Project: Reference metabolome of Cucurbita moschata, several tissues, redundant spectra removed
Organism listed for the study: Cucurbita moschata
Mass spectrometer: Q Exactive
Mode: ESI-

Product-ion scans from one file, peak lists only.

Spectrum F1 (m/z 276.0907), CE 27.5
large at m/z 124.0758; 151.0059; 202.0170; 276.0905.
small at m/z 59.0125; 68.0238; 108.0443; 115.0287; 125.0788; 126.9943; 138.1024; 152.0096; 164.0822; 177.1648; 192.0326; 205.0044; 216.0327; 231.2110; 232.2149; 246.0067; 248.0953; 258.0800.

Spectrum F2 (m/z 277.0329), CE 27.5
large at m/z 78.9578; 96.9684; 119.0493.
small at m/z 70.0284; 71.0481; 71.0513; 81.9739; 113.0345; 114.0188; 131.0455; 145.0286; 162.0557; 204.9826; 219.2635; 259.0718.

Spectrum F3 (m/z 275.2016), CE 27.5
large at m/z 275.2015.
small at m/z 59.0125; 71.0121; 85.0287; 134.0352; 170.0123; 171.1819; 177.1647; 231.1754; 231.2110.

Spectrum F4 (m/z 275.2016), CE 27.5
large at m/z 275.2016.
small at m/z 59.0126; 113.0228; 127.9765; 133.1083; 163.1490; 177.1640; 208.8000; 231.2110; 257.1896.

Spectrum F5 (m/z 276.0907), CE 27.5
large at m/z 68.0241; 124.0757; 126.9946; 148.0871; 151.0059; 202.0173; 276.0909.
small at m/z 59.0124; 115.0291; 132.0555; 133.0637; 138.1023; 152.0101; 191.0244; 192.0327; 205.0040; 216.0331; 218.0114; 219.1742; 246.0076; 248.0949; 258.0803.

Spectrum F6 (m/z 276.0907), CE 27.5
large at m/z 124.0758; 151.0059; 202.0170; 276.0905.
small at m/z 59.0125; 68.0238; 108.0443; 115.0287; 125.0788; 126.9943; 138.1024; 152.0096; 164.0822; 177.1648; 192.0326; 205.0044; 216.0327; 231.2110; 232.2149; 246.0067; 248.0953; 258.0800.

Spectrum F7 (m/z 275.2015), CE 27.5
large at m/z 231.2112.
small at m/z 71.0126; 104.9676; 131.0141; 229.2604; 232.2146; 240.1374; 245.1909; 275.2014.

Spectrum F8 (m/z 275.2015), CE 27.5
large at m/z 275.2014.
small at m/z 51.0310; 59.0124; 71.0124; 162.9900; 177.1643; 184.1091; 231.2112.

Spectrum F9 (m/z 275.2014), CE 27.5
large at m/z 275.2014.
small at m/z 59.0123; 64.9729; 71.0126; 126.9948; 177.1643; 193.9649; 227.8998; 231.2112.

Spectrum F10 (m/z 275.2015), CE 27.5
large at m/z 275.2014.
small at m/z 53.9689; 59.0124; 67.0148; 71.0126; 83.0486; 177.1641; 231.2110; 257.1899.

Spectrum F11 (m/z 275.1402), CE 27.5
large at m/z 257.1294.
small at m/z 95.0489; 133.0286; 134.0363; 134.0602; 135.0443; 136.0396; 136.0759; 138.0549; 152.0708; 161.0712; 162.0316; 187.0758; 203.0941; 214.1235; 227.0822; 228.0897; 231.1024; 232.1333; 242.1058; 258.1332; 275.1389.

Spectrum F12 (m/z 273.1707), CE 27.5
large at m/z 273.1707.
small at m/z 59.0125; 71.0126; 83.0489; 97.0646; 99.0804; 111.0804; 113.0597; 113.0960; 115.0389; 127.0755; 127.1114; 129.0911; 139.1118; 143.0703; 155.0706; 155.1070; 169.1226; 175.1483; 193.1593; 229.0862; 255.1587.

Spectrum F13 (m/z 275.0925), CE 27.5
large at m/z 187.0757.
small at m/z 122.0363; 134.0361; 135.0443; 136.0516; 146.0361; 148.0519; 158.0362; 159.0441; 172.0521; 173.0599; 187.0410; 188.0792; 201.0553; 202.0629; 204.0421; 213.0912; 231.1023; 232.1051; 245.1542; 257.1549; 275.0927.

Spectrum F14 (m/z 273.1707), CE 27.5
large at m/z 111.0804; 155.0704; 273.1706.
small at m/z 57.0331; 59.0124; 83.0490; 97.0647; 99.0804; 109.0648; 113.0596; 113.0962; 115.0752; 125.0599; 127.0753; 129.0911; 137.0603; 143.0703; 157.1221; 175.1486; 193.1594; 211.1693; 255.1606.

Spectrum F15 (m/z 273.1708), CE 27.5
large at m/z 273.1705.
small at m/z 57.0331; 59.0125; 71.0125; 71.0488; 83.0490; 99.0803; 101.0597; 111.0805; 115.0389; 125.0960; 127.0754; 129.0557; 129.0912; 135.0442; 139.1119; 155.1069; 174.0681; 193.1589; 201.1485; 211.1696; 255.1596.

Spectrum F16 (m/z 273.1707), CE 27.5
large at m/z 111.0804; 273.1707.
small at m/z 59.0125; 71.0125; 71.0489; 73.0282; 83.0492; 97.0647; 99.0803; 101.0595; 113.0596; 113.0961; 115.0390; 127.0754; 129.0910; 139.1111; 145.0495; 155.0707; 175.1481; 193.1592; 229.1802; 255.1601.

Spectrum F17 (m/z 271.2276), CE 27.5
large at m/z 271.2279.
small at m/z 81.0336; 83.0490; 99.0806; 125.0229; 155.1433; 156.1253; 225.2219; 265.9900.

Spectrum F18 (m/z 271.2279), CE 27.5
large at m/z 225.2221; 271.2279.
small at m/z 69.8814; 69.8854; 125.0235; 129.1043; 223.2062; 223.7537; 226.2264.

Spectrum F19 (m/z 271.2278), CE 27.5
large at m/z 271.2278.
small at m/z 68.0240; 108.0205; 109.0282; 125.0231; 225.2218; 253.2165; 269.2115.

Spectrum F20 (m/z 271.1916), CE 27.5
large at m/z 209.1904; 253.1806; 271.1916.
small at m/z 57.0330; 59.0125; 68.0239; 108.0205; 109.0283; 125.0232; 210.1939; 227.2015; 241.0507; 254.1840.

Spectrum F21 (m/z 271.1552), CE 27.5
large at m/z 69.0333; 73.0282; 85.0282; 97.0647; 99.0804; 109.0647; 127.1118; 139.1118; 157.1224; 167.1070; 271.1537.
small at m/z 57.0332; 59.0125; 71.0125; 113.0960; 127.0758; 153.0912; 155.1066; 185.1177; 197.1176; 209.1535; 253.1438.

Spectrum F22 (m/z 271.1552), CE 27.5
large at m/z 59.0125; 111.0804; 271.1551.
small at m/z 69.0333; 83.0490; 87.0439; 97.0647; 113.0599; 121.0284; 123.0806; 135.0809; 139.0755; 141.0548; 155.0705; 210.0685; 211.0762; 225.0552; 235.1334; 238.0635; 241.0505; 253.1436; 256.0732.

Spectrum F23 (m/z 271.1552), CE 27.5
large at m/z 59.0125; 209.1541; 211.1333; 271.1550.
small at m/z 69.0333; 71.0126; 71.0487; 81.0331; 85.0281; 99.0440; 129.0548; 129.0908; 141.0546; 171.1023; 181.1223; 183.1383; 191.1436; 193.1226; 210.1579; 212.1365; 227.1263; 253.1441.

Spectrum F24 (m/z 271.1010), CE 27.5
large at m/z 197.0271; 271.1010.
small at m/z 57.0332; 59.0125; 69.0331; 71.0127; 79.9565; 85.0283; 88.0389; 97.0280; 111.0804; 113.0595; 115.0390; 139.0749; 183.0112; 198.0346; 216.0103; 230.0249; 231.0271; 241.0503; 253.1446; 256.0740.

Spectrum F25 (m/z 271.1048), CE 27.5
large at m/z 95.0239; 112.0506; 131.0816; 156.0771; 173.1039; 253.0943; 271.1044.
small at m/z 67.0287; 70.0285; 78.9576; 96.0078; 96.9684; 98.0236; 113.0344; 114.0185; 114.0552; 185.0923; 209.1035; 210.0871; 211.0720; 227.1134; 229.0830.

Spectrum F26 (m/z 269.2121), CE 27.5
large at m/z 269.2123.
small at m/z 71.0126; 241.2167.

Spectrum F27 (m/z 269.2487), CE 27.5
large at m/z 269.2483.
small at m/z 58.0046; 69.0331; 71.0125; 73.0282; 84.0205; 237.2209; 239.2378; 240.2410; 255.2334; 267.2327.

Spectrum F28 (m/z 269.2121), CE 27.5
large at m/z 269.2122.
small at m/z 59.0125; 70.9325; 113.0959; 155.1069; 156.1100; 223.2072; 233.1903; 251.2016; 252.2049; 267.1971.

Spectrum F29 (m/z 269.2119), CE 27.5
large at m/z 269.2123.
small at m/z 59.0125; 62.9626; 68.0242; 71.0124; 71.0553; 85.0285; 92.0590; 101.0226; 117.0682; 119.8661; 215.0729; 225.2217; 251.2009.

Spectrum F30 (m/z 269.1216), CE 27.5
large at m/z 197.0271; 269.1216.
small at m/z 71.0502; 79.9562; 183.0114; 184.0194; 198.0348; 211.0429; 216.0098; 230.0249; 244.0404.
